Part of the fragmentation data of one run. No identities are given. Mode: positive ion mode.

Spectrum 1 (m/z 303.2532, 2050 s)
55.0550|8%, 57.0343|9%, 57.0707|100%, 58.0740|5%
67.0550|19%, 69.0706|37%, 71.0863|95%, 72.0895|6%
81.0705|35%, 83.0861|15%, 85.1017|57%, 86.1049|4%
89.0602|5%, 95.0860|70%, 96.0812|11%, 96.0893|5%
97.1016|15%, 101.0600|4%, 109.1015|30%, 111.0443|11%
111.1171|24%, 113.0600|11%, 123.1170|12%, 129.0909|4%
137.1324|4%, 157.0858|13%, 229.2161|4%, 285.2425|8%

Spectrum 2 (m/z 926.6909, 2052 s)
133.0860|58%, 149.0234|20%, 149.0597|11%, 157.1223|42%
159.1376|12%, 167.0703|12%, 169.0260|38%, 169.1009|9%
173.0600|30%, 175.0754|16%, 175.1329|100%, 176.1362|9%
177.1129|13%, 217.0854|9%, 227.2006|12%, 233.1747|37%
241.1433|9%, 259.1686|9%, 285.0099|10%, 299.0614|50%
300.0621|13%, 301.0587|8%, 307.2620|14%, 525.1793|11%
581.2402|24%, 582.2467|9%, 679.4565|13%, 795.5413|13%

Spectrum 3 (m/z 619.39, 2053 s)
133.0862|12%, 134.0730|3%, 135.0805|16%, 157.1223|25%
159.1384|4%, 169.0257|2%, 175.1328|56%, 176.1370|5%
179.1069|3%, 211.1111|4%, 227.1992|3%, 233.1747|24%
234.1781|3%, 239.1065|100%, 240.1089|22%, 251.1856|3%
267.1729|2%, 281.1533|15%, 291.2178|3%, 295.1688|21%
296.1749|4%, 299.0621|5%, 307.2616|3%, 367.2667|2%
389.2503|4%, 447.2910|8%, 505.3360|9%, 563.3806|3%

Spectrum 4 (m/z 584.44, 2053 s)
125.0000|4%, 133.0860|10%, 169.0261|3%, 175.1331|3%
177.1122|2%, 219.1743|11%, 220.1778|2%, 227.2005|100%
228.2038|16%, 255.2317|3%, 299.0616|6%, 307.2628|3%
313.2733|2%

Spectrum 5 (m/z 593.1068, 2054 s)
125.0001|21%, 133.0862|27%, 157.1222|48%, 159.1379|10%
167.0560|4%, 169.0260|16%, 173.1171|4%, 175.1328|100%
176.1361|9%, 213.0522|8%, 227.2000|8%, 233.1746|42%
234.1779|4%, 239.0959|16%, 251.1847|5%, 255.2323|24%
285.0095|53%, 286.0095|9%, 287.0080|5%, 291.2159|4%
299.0614|40%, 300.0620|14%, 307.2630|10%, 355.0688|24%
356.0700|9%, 418.9978|4%, 473.1805|24%, 474.1826|5%

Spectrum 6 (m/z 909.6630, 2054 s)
133.0860|48%, 149.0598|5%, 151.0754|4%, 151.1115|4%
157.1224|62%, 158.1261|5%, 159.1379|13%, 167.0706|4%
169.0264|4%, 173.0597|15%, 175.0755|5%, 175.1330|100%
176.1361|11%, 177.1121|6%, 195.0816|4%, 233.1748|24%
239.1266|4%, 251.1853|4%, 285.0078|11%, 299.0619|66%
300.0620|19%, 307.2625|12%, 309.2274|5%, 525.1794|14%
581.2437|22%, 582.2432|7%, 813.4177|4%, 885.2452|4%

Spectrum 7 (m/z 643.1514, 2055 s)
133.0861|28%, 157.1224|37%, 159.1378|9%, 173.0718|9%
175.1329|100%, 176.1361|11%, 177.1118|7%, 227.2004|14%
233.1747|46%, 255.2317|59%, 256.2352|11%, 264.0656|14%
291.2162|8%, 299.0615|46%, 300.0620|11%, 304.0963|11%
307.2633|20%, 319.1661|7%, 341.3035|9%, 362.1395|19%
363.1453|8%, 367.2678|8%, 420.1818|7%, 447.2938|9%
505.3362|11%, 563.3772|11%, 581.2424|10%, 621.4206|10%

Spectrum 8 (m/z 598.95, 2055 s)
133.0861|25%, 149.0235|6%, 157.1223|31%, 159.1379|8%
171.1381|4%, 175.1330|64%, 176.1364|7%, 177.1120|5%
227.2007|17%, 233.1748|29%, 234.1776|5%, 251.1849|5%
255.2318|100%, 256.2351|20%, 283.2632|6%, 291.2160|5%
299.0615|26%, 300.0626|8%, 301.0598|7%, 307.2634|12%
309.2263|5%, 313.2736|5%, 340.3209|5%, 367.2701|7%
389.2501|5%, 447.2933|6%, 505.3346|5%, 563.3762|5%

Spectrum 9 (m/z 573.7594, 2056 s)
123.1174|7%, 125.0001|42%, 133.0862|58%, 149.0234|9%
157.1224|51%, 159.1381|10%, 169.0261|39%, 173.1173|8%
175.1330|100%, 176.1363|10%, 177.1123|14%, 213.0525|19%
227.2004|27%, 228.2039|8%, 233.1747|41%, 256.2345|7%
257.0790|15%, 291.2151|8%, 299.0621|38%, 300.0616|11%
301.0593|8%, 307.2634|24%, 358.1947|10%, 382.2340|7%
413.1441|10%, 431.1558|21%, 449.1660|9%, 513.1924|14%

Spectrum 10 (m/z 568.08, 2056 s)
133.0861|2%, 157.1224|2%, 175.1329|4%, 227.2005|13%
255.2318|100%, 256.2351|18%

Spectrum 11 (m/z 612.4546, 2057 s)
133.0651|4%, 133.0861|10%, 157.1224|46%, 158.1257|6%
159.1382|10%, 173.1178|6%, 175.1330|100%, 176.1363|7%
227.1794|2%, 227.2005|48%, 228.2032|3%, 233.1746|36%
234.1773|3%, 239.0942|3%, 251.1849|8%, 255.2321|36%
256.2358|4%, 269.2478|4%, 285.0092|11%, 291.2146|4%
299.0605|16%, 300.0616|3%, 307.2630|3%, 309.2280|4%
355.0696|11%, 356.0705|4%, 367.2692|8%, 425.3122|2%

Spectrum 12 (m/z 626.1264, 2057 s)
133.0862|11%, 149.0238|4%, 157.1224|34%, 158.1258|3%
159.1381|3%, 171.1379|82%, 172.1419|12%, 173.0715|3%
173.1173|3%, 175.1329|65%, 176.1359|5%, 199.1694|100%
200.1724|19%, 227.2004|71%, 231.1165|3%, 233.1742|20%
251.1857|2%, 255.2316|5%, 264.0635|3%, 277.2475|3%
299.0602|7%, 325.2348|89%, 326.2374|10%, 397.6949|3%
518.5799|3%

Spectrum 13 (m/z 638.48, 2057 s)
133.0860|8%, 147.1168|6%, 157.1223|16%, 175.1329|39%
176.1362|5%, 233.1747|16%, 239.0471|7%, 239.1063|26%
240.1097|6%, 291.2165|5%, 295.1684|5%, 299.0618|11%
337.0233|53%, 338.0263|8%, 393.0858|47%, 394.0896|10%
447.2941|7%, 469.1176|29%, 470.1194|8%, 505.3329|6%
525.1800|100%, 526.1835|36%, 527.1855|6%, 563.3760|7%
581.2426|82%, 582.2462|37%, 583.2493|8%, 621.4186|6%

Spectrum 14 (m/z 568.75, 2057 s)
133.0860|2%, 175.1330|3%, 227.2003|11%, 255.2316|100%
256.2349|19%

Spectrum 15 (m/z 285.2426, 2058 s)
55.0551|18%, 57.0344|24%, 57.0707|100%, 67.0550|21%
69.0707|57%, 71.0863|99%, 81.0705|38%, 83.0498|8%
83.0862|30%, 85.1018|53%, 89.0602|17%, 95.0861|61%
96.0812|26%, 97.1018|24%, 101.0602|18%, 103.0757|7%
109.1016|33%, 111.0445|42%, 111.0807|7%, 111.1171|25%
113.0602|10%, 123.1172|20%, 129.0548|9%, 129.0912|20%
135.1168|7%, 137.1322|7%, 157.0859|29%, 285.2431|17%

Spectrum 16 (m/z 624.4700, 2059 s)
133.0862|6%, 157.1221|17%, 159.1384|2%, 171.1380|92%
172.1411|12%, 175.1330|40%, 199.1693|100%, 200.1727|12%
211.2052|3%, 233.1742|11%, 255.2321|3%, 264.0661|2%
285.2417|8%, 299.0609|8%, 362.1404|2%

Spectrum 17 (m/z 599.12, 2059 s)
133.0861|29%, 149.0236|4%, 157.1223|31%, 158.1258|4%
159.1379|5%, 175.1330|68%, 176.1360|7%, 177.1125|7%
219.1741|4%, 227.2008|21%, 228.2028|4%, 233.1747|30%
251.1847|5%, 255.2318|100%, 256.2350|23%, 283.2626|5%
285.0095|4%, 291.2170|7%, 299.0617|34%, 300.0619|12%
301.0608|7%, 307.2630|14%, 309.2267|5%, 313.2753|7%
340.3203|5%, 447.2935|6%, 505.3364|7%, 563.3751|6%

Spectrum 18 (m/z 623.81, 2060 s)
133.0862|5%, 157.1223|7%, 171.1380|87%, 172.1412|8%
175.1329|15%, 199.1693|100%, 200.1727|11%, 211.2057|4%
233.1751|6%, 255.2312|4%, 285.2420|9%, 299.0620|6%

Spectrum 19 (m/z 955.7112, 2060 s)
133.0860|14%, 157.1223|6%, 173.0595|9%, 175.1330|14%
227.2001|7%, 299.0617|14%, 337.0232|8%, 386.3266|6%
393.0859|8%, 430.3509|6%, 474.3775|6%, 492.3881|5%
525.1796|40%, 526.1819|11%, 536.4147|7%, 580.4417|10%
581.2427|100%, 582.2455|33%, 624.4689|7%, 637.3049|19%
638.3088|7%, 718.5843|7%, 762.6060|11%, 806.6331|15%
807.6423|7%, 850.6583|16%, 851.6704|9%, 940.7297|11%

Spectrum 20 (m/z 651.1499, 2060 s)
143.1068|20%, 157.1223|21%, 169.0261|17%, 171.1380|89%
172.1414|11%, 175.1329|44%, 177.1123|8%, 199.1693|100%
200.1727|14%, 227.2004|40%, 233.1747|19%, 239.1060|13%
264.0653|8%, 299.0615|39%, 300.0624|12%, 307.2627|39%
308.2667|8%, 316.2844|14%, 362.1386|12%, 448.3633|11%
456.4408|19%, 457.4447|8%, 478.3740|8%, 498.3946|14%
581.2425|9%, 588.5203|10%, 632.5461|47%, 633.5494|22%

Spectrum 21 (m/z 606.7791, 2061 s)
133.0861|22%, 149.0233|2%, 157.1223|35%, 158.1253|2%
159.1376|2%, 169.0265|15%, 171.1380|85%, 172.1416|9%
174.9924|2%, 175.1329|56%, 176.1364|4%, 177.1117|3%
199.1693|100%, 200.1728|16%, 213.0513|3%, 233.1746|14%
234.1756|3%, 251.1863|2%, 257.0778|4%, 299.0617|15%
300.0641|3%, 301.0599|3%, 307.2635|15%, 362.1376|2%
367.2677|2%, 505.4160|12%, 564.4895|12%, 588.5204|9%

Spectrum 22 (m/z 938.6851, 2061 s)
133.0860|44%, 149.0233|14%, 157.1224|56%, 158.1264|5%
159.1379|17%, 167.0712|5%, 173.0597|19%, 175.0749|7%
175.1329|100%, 176.1358|11%, 177.1128|6%, 195.0815|4%
219.1012|4%, 233.1738|23%, 239.1275|5%, 299.0616|43%
300.0617|13%, 301.0604|5%, 307.2632|8%, 309.2270|6%
337.0248|15%, 393.0864|17%, 469.1195|6%, 525.1788|53%
526.1841|15%, 581.2435|80%, 582.2496|26%, 637.3062|6%

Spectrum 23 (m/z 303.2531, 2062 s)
55.0551|6%, 57.0344|9%, 57.0708|100%, 58.0741|5%
67.0550|19%, 69.0707|34%, 71.0863|100%, 72.0896|5%
81.0705|36%, 83.0861|14%, 85.1018|58%, 86.1051|5%
89.0604|5%, 95.0861|69%, 96.0812|6%, 96.0893|5%
97.1017|12%, 103.0759|3%, 109.1016|32%, 111.0443|6%
111.1172|17%, 113.0601|7%, 123.1170|12%, 137.1327|5%
157.0860|7%, 211.2064|3%, 229.2158|3%, 285.2421|9%

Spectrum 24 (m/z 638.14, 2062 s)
133.0860|8%, 147.1171|5%, 157.1225|23%, 159.1380|6%
175.1329|50%, 176.1362|5%, 233.1749|27%, 239.0472|8%
239.1062|24%, 240.1100|4%, 291.2161|5%, 295.1683|6%
299.0618|7%, 307.2621|4%, 337.0231|49%, 393.0856|44%
394.0895|8%, 469.1177|32%, 470.1219|8%, 505.3339|5%
525.1802|100%, 526.1838|29%, 527.1883|8%, 563.3775|6%
581.2428|77%, 582.2466|31%, 583.2490|7%, 621.4166|6%

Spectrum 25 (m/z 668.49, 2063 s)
143.1068|21%, 149.0235|8%, 167.0558|4%, 169.0262|4%
171.1380|88%, 172.1414|10%, 177.1124|4%, 184.0735|6%
199.1694|100%, 200.1727|13%, 225.0429|4%, 227.2006|36%
228.2040|6%, 239.0955|2%, 255.2318|9%, 281.0510|2%
283.2631|2%, 285.0090|6%, 299.0617|23%, 300.0623|7%
301.0597|4%, 307.2630|12%, 308.2664|2%, 355.0699|3%
359.0284|19%, 360.0290|7%, 361.0263|5%, 666.5521|5%

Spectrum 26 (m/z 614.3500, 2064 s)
133.0651|14%, 133.0860|25%, 149.0235|8%, 157.1222|48%
158.1257|6%, 159.1378|7%, 175.1329|100%, 176.1361|14%
227.2005|45%, 228.2057|13%, 233.1742|38%, 234.1786|4%
251.1845|6%, 255.2311|33%, 269.2471|14%, 270.2483|4%
285.0107|4%, 287.0039|4%, 291.2167|6%, 299.0618|29%
301.0550|4%, 307.2618|6%, 309.2260|5%, 310.2257|4%
311.1659|4%, 313.2731|6%, 341.3036|4%, 579.5347|6%

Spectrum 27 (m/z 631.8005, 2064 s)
133.0860|9%, 137.1067|3%, 157.1223|50%, 158.1258|3%
159.1378|9%, 173.1176|6%, 175.1329|100%, 176.1359|10%
193.1431|2%, 227.2005|6%, 228.2043|3%, 233.1745|43%
234.1783|6%, 251.1852|7%, 291.2169|6%, 299.0618|11%
307.2622|3%, 309.2274|7%, 349.2598|3%, 367.2672|5%
425.3138|2%, 500.4091|5%, 505.3355|3%

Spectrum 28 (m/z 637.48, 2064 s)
133.0861|9%, 157.1224|43%, 159.1384|9%, 173.1172|6%
175.1329|100%, 176.1363|11%, 233.1747|51%, 234.1781|8%
239.0463|7%, 239.1064|26%, 251.1843|7%, 291.2157|11%
295.1686|6%, 299.0605|10%, 309.2270|7%, 337.0236|35%
367.2674|8%, 393.0864|31%, 394.0885|7%, 447.2899|9%
469.1172|23%, 505.3367|8%, 525.1801|79%, 526.1824|26%
563.3744|8%, 581.2429|64%, 582.2462|25%, 621.4213|6%

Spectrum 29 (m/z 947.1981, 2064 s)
133.0861|28%, 149.0237|8%, 153.0908|3%, 157.1224|58%
158.1257|6%, 159.1380|13%, 167.0702|7%, 173.0598|15%
173.1174|6%, 175.0757|7%, 175.1329|100%, 176.1363|11%
177.1124|5%, 195.0816|4%, 215.1641|6%, 217.0861|5%
233.1748|38%, 234.1784|6%, 251.1849|5%, 285.0092|5%
291.2163|6%, 299.0612|15%, 300.0620|4%, 307.2628|6%
309.2274|5%, 367.2682|4%, 581.2391|4%, 737.5020|4%

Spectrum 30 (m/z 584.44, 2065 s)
125.0001|3%, 133.0861|12%, 169.0261|2%, 175.1331|3%
177.1124|3%, 219.1745|10%, 227.2006|100%, 228.2039|17%
241.1429|2%, 255.2315|2%, 299.0616|8%, 300.0622|2%
307.2630|5%, 313.2738|3%

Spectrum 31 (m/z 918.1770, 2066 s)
133.0860|59%, 149.0235|10%, 149.0598|9%, 157.1223|56%
159.1380|13%, 167.0702|11%, 169.1014|10%, 173.0597|31%
175.0754|12%, 175.1329|100%, 176.1362|11%, 177.1124|10%
195.0804|9%, 227.2004|9%, 233.1748|42%, 283.2626|21%
285.0091|11%, 299.0616|34%, 300.0615|9%, 306.9055|9%
307.2629|14%, 337.0238|14%, 393.0871|15%, 525.1812|41%
526.1800|14%, 581.2435|48%, 582.2449|24%, 898.7061|11%

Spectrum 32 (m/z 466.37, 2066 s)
97.0289|6%, 97.1017|2%, 101.0603|2%, 109.1015|3%
113.0600|4%, 115.0394|3%, 125.0000|3%, 133.0860|8%
149.0235|2%, 153.0545|3%, 171.1379|11%, 223.0636|3%
225.0424|3%, 227.2005|4%, 255.2317|100%, 256.2349|19%
283.2627|3%, 299.0615|2%, 325.2729|2%, 327.2891|5%
344.9756|6%, 345.9760|2%, 361.0260|4%

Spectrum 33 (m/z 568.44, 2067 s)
133.0861|5%, 157.1224|3%, 175.1330|5%, 227.2006|20%
228.2041|2%, 255.2318|100%, 256.2350|18%, 269.2471|3%
299.0613|3%, 425.8275|2%

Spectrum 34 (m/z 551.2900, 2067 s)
115.0757|2%, 117.0913|5%, 119.0858|5%, 125.0000|6%
133.0860|5%, 169.0261|6%, 213.0524|3%, 227.2004|4%
255.2317|31%, 256.2352|6%, 257.0782|3%, 299.0615|3%
356.3152|2%, 533.2792|100%, 534.2825|38%, 535.2806|11%
551.2891|7%

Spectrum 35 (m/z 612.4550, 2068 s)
133.0647|5%, 133.0860|17%, 149.0235|4%, 157.1223|55%
158.1260|4%, 159.1382|7%, 175.1328|100%, 176.1365|7%
215.1644|3%, 227.2003|73%, 228.2040|13%, 233.1743|39%
239.0948|4%, 255.2314|15%, 269.2466|5%, 285.0098|15%
286.0099|6%, 287.0062|4%, 291.2165|4%, 299.0617|24%
300.0617|5%, 307.2621|8%, 309.2278|5%, 354.3349|6%
355.0683|7%, 356.0714|6%, 357.0682|5%, 367.2721|4%

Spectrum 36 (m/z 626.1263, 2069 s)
133.0862|9%, 157.1223|35%, 159.1379|6%, 171.1379|84%
172.1414|15%, 175.1329|67%, 176.1364|7%, 199.1693|100%
200.1725|8%, 227.2008|72%, 233.1746|20%, 245.7564|3%
251.1858|3%, 299.0618|7%, 301.3177|3%, 307.2605|4%
488.3648|4%, 571.0229|4%

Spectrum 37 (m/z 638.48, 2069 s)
133.0862|14%, 157.1224|44%, 159.1378|9%, 173.1171|6%
175.1329|100%, 176.1361|9%, 233.1746|49%, 234.1782|7%
239.0457|6%, 239.1063|19%, 251.1851|7%, 291.2174|10%
299.0613|11%, 309.2278|9%, 337.0241|34%, 367.2683|9%
389.2501|6%, 393.0851|33%, 425.3099|6%, 447.2924|11%
469.1165|19%, 505.3347|11%, 525.1798|76%, 526.1816|24%
563.3754|12%, 581.2421|58%, 582.2441|22%, 621.4183|11%

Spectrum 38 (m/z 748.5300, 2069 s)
169.0261|100%, 173.0594|6%, 177.1124|18%, 184.0736|6%
213.0522|33%, 227.2004|13%, 231.0630|7%, 257.0784|18%
259.1702|6%, 267.1237|6%, 281.0506|5%, 285.0086|9%
299.0616|70%, 300.0621|20%, 301.0597|10%, 301.1043|10%
307.2629|31%, 308.2663|7%, 321.1334|9%, 323.2577|6%
339.1436|6%, 359.0280|6%, 377.1959|8%, 395.2071|6%
467.3499|5%, 487.1957|5%, 527.3004|5%, 591.3524|6%

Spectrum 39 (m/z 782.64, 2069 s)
171.1380|34%, 199.1691|40%, 297.2170|9%, 299.0615|25%
307.2630|22%, 313.1868|10%, 382.2336|49%, 383.2366|11%
384.2243|9%, 430.3531|10%, 448.3632|10%, 456.4409|25%
457.4447|8%, 492.3900|10%, 495.3176|20%, 536.4159|13%
580.4423|23%, 588.5200|18%, 610.4623|10%, 632.5462|19%
633.5494|8%, 676.5723|22%, 677.5765|10%, 720.5982|23%
721.6013|12%, 764.6243|63%, 765.6277|33%, 782.6351|100%

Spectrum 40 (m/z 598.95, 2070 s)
133.0860|30%, 157.1223|39%, 159.1381|8%, 171.1377|6%
173.1172|5%, 175.1329|84%, 176.1362|7%, 177.1125|7%
219.1740|6%, 227.2007|28%, 228.2033|5%, 233.1746|35%
251.1846|7%, 255.2316|100%, 256.2351|24%, 281.0512|5%
291.2149|7%, 299.0613|42%, 300.0616|15%, 301.0596|9%
307.2624|14%, 309.2264|6%, 340.3203|5%, 367.2674|5%
447.2914|6%, 505.3334|5%, 563.3744|6%, 580.4421|5%

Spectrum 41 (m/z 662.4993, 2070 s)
149.0234|18%, 157.1223|19%, 169.0258|16%, 175.1330|46%
177.1121|15%, 213.0518|7%, 227.2005|14%, 233.1744|20%
255.2314|7%, 257.0786|7%, 264.0650|17%, 281.0500|9%
283.0288|8%, 285.0081|9%, 299.0615|100%, 300.0618|27%
301.0593|18%, 304.0965|11%, 307.2628|65%, 308.2665|11%
309.2783|11%, 323.2569|7%, 362.1385|15%, 384.2003|8%
420.1810|9%, 495.2654|14%, 505.3335|7%, 660.2876|8%

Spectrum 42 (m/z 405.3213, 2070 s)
57.0708|5%, 71.0863|4%, 89.0603|4%, 95.0861|2%
105.0704|2%, 121.0651|2%, 129.0186|2%, 149.0235|9%
223.0638|2%, 225.0428|3%, 255.2318|100%, 256.2352|19%
283.2630|17%, 284.2660|4%, 299.0620|3%

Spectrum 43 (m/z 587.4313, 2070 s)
123.1169|5%, 125.0001|18%, 133.0861|58%, 149.0234|6%
157.1219|27%, 169.0263|24%, 173.0596|5%, 174.0720|5%
175.0750|11%, 175.1329|54%, 176.1366|5%, 177.1122|11%
199.1689|13%, 227.2006|100%, 228.2040|48%, 229.2071|5%
233.1745|15%, 257.0779|5%, 264.0649|6%, 281.0497|4%
299.0612|51%, 300.0621|12%, 301.0599|5%, 304.0962|4%
307.2628|26%, 313.2731|18%, 362.1395|4%, 575.0413|5%

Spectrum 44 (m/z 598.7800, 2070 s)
133.0861|27%, 137.1071|4%, 157.1224|35%, 159.1378|7%
171.1376|7%, 173.1173|5%, 175.1330|79%, 176.1366|8%
177.1126|6%, 215.1643|5%, 219.1743|5%, 227.2005|23%
233.1747|31%, 234.1779|5%, 251.1849|8%, 255.2317|100%
256.2352|18%, 283.2624|4%, 291.2171|8%, 299.0614|34%
300.0618|11%, 301.0605|7%, 307.2631|12%, 309.2268|7%
367.2696|7%, 447.2916|5%, 563.3752|4%, 580.4429|5%

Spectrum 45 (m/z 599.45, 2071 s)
133.0861|38%, 147.1169|3%, 157.1223|27%, 159.1378|4%
175.1329|65%, 176.1367|6%, 177.1122|9%, 219.1743|4%
227.2007|30%, 228.2046|7%, 233.1746|27%, 234.1773|4%
255.2315|100%, 256.2358|22%, 281.0496|4%, 283.0303|4%
283.2627|8%, 285.0095|3%, 299.0615|54%, 300.0618|15%
301.0610|15%, 307.2629|20%, 313.2733|9%, 341.3058|7%
367.2695|4%, 447.2944|4%, 563.3761|4%, 580.4402|3%

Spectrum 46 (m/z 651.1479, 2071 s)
143.1067|9%, 157.1223|43%, 158.1258|6%, 159.1379|10%
169.0264|12%, 171.1378|46%, 175.1329|100%, 176.1362|9%
199.1691|61%, 200.1729|8%, 213.0520|7%, 227.2003|17%
233.1747|46%, 234.1782|6%, 251.1841|7%, 291.2159|8%
299.0619|26%, 300.0621|9%, 307.2633|24%, 309.2266|6%
316.2840|6%, 362.1391|8%, 367.2678|4%, 456.4407|13%
498.3910|10%, 581.2421|8%, 632.5482|18%, 633.5499|9%

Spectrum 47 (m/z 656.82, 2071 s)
157.1224|21%, 159.1381|4%, 175.1329|50%, 176.1361|5%
227.2004|31%, 228.2041|4%, 233.1746|22%, 255.2320|8%
259.1692|7%, 267.1227|6%, 269.2469|6%, 291.2163|5%
299.0613|14%, 307.2629|13%, 323.1852|6%, 337.0230|16%
367.2678|5%, 393.0857|19%, 394.0877|5%, 469.1161|12%
525.1802|63%, 526.1832|33%, 527.1887|7%, 581.2426|100%
582.2463|68%, 583.2487|16%, 637.3040|8%, 638.3061|8%

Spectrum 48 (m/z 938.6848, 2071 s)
133.0859|45%, 149.0238|5%, 153.0910|4%, 157.1223|54%
159.1379|12%, 173.0597|18%, 173.1170|7%, 175.0752|7%
175.1329|100%, 176.1368|6%, 177.1121|6%, 184.0736|5%
227.1994|6%, 233.1738|23%, 234.1765|5%, 239.1262|5%
285.0074|5%, 291.2125|4%, 299.0614|50%, 300.0609|16%
301.0594|5%, 307.2625|20%, 309.2264|6%, 525.1768|7%
581.2424|37%, 582.2445|5%, 659.2906|5%, 842.0245|4%

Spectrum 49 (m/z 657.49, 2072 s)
157.1223|40%, 159.1379|8%, 175.1329|91%, 176.1366|10%
227.2004|57%, 228.2041|10%, 233.1746|42%, 255.2314|14%
259.1694|13%, 267.1227|14%, 269.2475|9%, 291.2164|10%
299.0614|34%, 307.2628|27%, 323.1847|11%, 367.2690|8%
393.0856|11%, 394.0903|8%, 505.3359|9%, 525.1801|18%
526.1837|49%, 527.1865|14%, 563.3773|8%, 581.2439|14%
582.2463|100%, 583.2487|28%, 621.4164|9%, 638.3079|12%

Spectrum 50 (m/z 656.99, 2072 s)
157.1223|30%, 159.1380|7%, 175.1329|73%, 227.2005|47%
228.2040|7%, 233.1746|34%, 255.2318|14%, 259.1692|9%
267.1225|10%, 269.2477|9%, 291.2158|8%, 299.0614|22%
300.0615|7%, 307.2630|17%, 323.1852|10%, 337.0233|18%
367.2686|7%, 393.0860|21%, 469.1170|13%, 470.1234|7%
525.1804|63%, 526.1838|51%, 527.1859|12%, 581.2428|93%
582.2464|100%, 583.2495|26%, 637.3031|7%, 638.3097|11%

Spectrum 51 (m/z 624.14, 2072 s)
133.0860|9%, 157.1224|17%, 159.1377|3%, 169.0258|2%
171.1379|93%, 172.1412|11%, 175.1327|33%, 199.1693|100%
200.1729|11%, 233.1746|9%, 255.2318|7%, 299.0608|8%
307.2617|3%

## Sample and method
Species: Theonella swinhoei
Acquired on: Q Exactive
Preparation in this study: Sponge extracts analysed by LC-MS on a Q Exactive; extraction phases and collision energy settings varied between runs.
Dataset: Theonella swinhoei (white chemotype)
Repository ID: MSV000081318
